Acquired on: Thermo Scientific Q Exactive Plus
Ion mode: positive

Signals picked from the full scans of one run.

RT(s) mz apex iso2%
908 484.3661 5.0e5 -
909 450.3788 4.8e5 -
910 462.3528 4.7e5 -
912 328.3209 1.4e6 -
912 308.2947 9.2e5 -
912 571.4285 4.8e5 -
915 408.3681 1.7e6 3
915 556.5296 9.2e5 7
915 485.3596 3.0e6 5
915 406.3290 1.8e6 3
915 338.3415 5.0e5 -
915 413.3236 4.9e5 -
916 427.3568 2.6e6 5
916 384.3469 1.4e6 3
916 445.3673 1.3e6 -
916 463.3778 5.6e5 -
918 730.5665 5.5e5 10
919 549.4149 4.3e6 -
919 534.3915 3.4e6 -
919 548.4074 1.4e6 -
919 686.5405 1.3e6 10
919 533.3840 1.3e6 -
919 144.9821 1.3e6 -
919 519.3685 7.8e5 -
919 585.4257 7.2e5 -
921 512.5032 1.4e6 6
921 642.5145 1.3e6 8
924 598.4883 1.6e6 7
926 554.4623 1.7e6 7
929 144.9821 8.1e5 -
929 110.0200 7.5e5 -
930 510.4361 1.5e6 5
934 124.0869 5.6e5 -
937 144.9821 6.0e5 -
943 578.4361 1.3e6 -
943 563.4128 9.4e5 -
945 284.2947 1.3e6 2
946 124.0868 8.5e5 -
948 124.0869 4.5e5 -
963 592.4339 6.4e5 -
974 607.4574 5.8e5 -
1000 636.4784 5.2e5 -
1013 144.9822 5.9e5 -
1022 144.9821 6.1e5 -
1030 144.9821 7.0e5 -
1060 144.9822 9.3e5 -
1064 146.9803 4.8e5 -
1072 144.9822 1.3e6 -
1072 146.9804 6.1e5 -
1077 144.9821 1.2e6 -
1078 146.9803 1.2e6 -
1082 122.0963 4.1e6 -
1082 107.9667 1.4e6 -
1082 540.5343 6.0e5 -
1083 129.9875 1.9e6 -
1083 265.9624 1.6e6 -
1083 104.0705 8.5e5 -
1083 87.0441 6.4e5 -
1084 224.1279 2.3e6 -
1084 123.0803 1.9e6 -
1084 304.8940 1.8e6 -
1084 86.0601 1.5e6 -
1084 92.0368 1.5e6 -
1084 274.2738 1.3e6 -
1084 128.1069 1.3e6 -
1084 90.0913 1.1e6 -
1084 143.9588 9.2e5 -
1084 194.1174 8.7e5 -
1084 138.0912 7.6e5 -
1084 103.9554 6.9e5 -
1084 156.1383 6.5e5 -
1084 108.0807 6.1e5 -
1084 139.0501 5.5e5 -
1084 782.5652 5.0e5 -
1084 186.9807 2.4e6 -
1084 209.9457 1.3e6 -
1084 760.5836 1.2e6 -
1084 140.9955 8.5e5 -
1085 90.5067 3.4e6 -
1085 111.5217 3.4e6 -
1085 159.9689 2.5e6 -
1085 180.9895 2.2e6 -
1085 120.0253 2.2e6 -
1085 115.9638 2.2e6 -
1085 181.9880 2.2e6 -
1085 113.0165 2.1e6 -
1085 89.0082 1.6e6 -
1085 91.5044 1.3e6 -
1085 169.9771 1.3e6 -
1085 330.9151 1.1e6 -
1085 209.0127 1.1e6 -
1085 122.9636 1.0e6 -
1085 121.0230 9.5e5 -
1085 140.9614 9.4e5 -
1085 161.9950 9.3e5 -
1085 101.5086 7.4e5 -
1085 289.8886 6.9e5 -
1085 305.8989 6.6e5 -
1085 111.5188 6.2e5 -
1085 224.0115 6.1e5 -
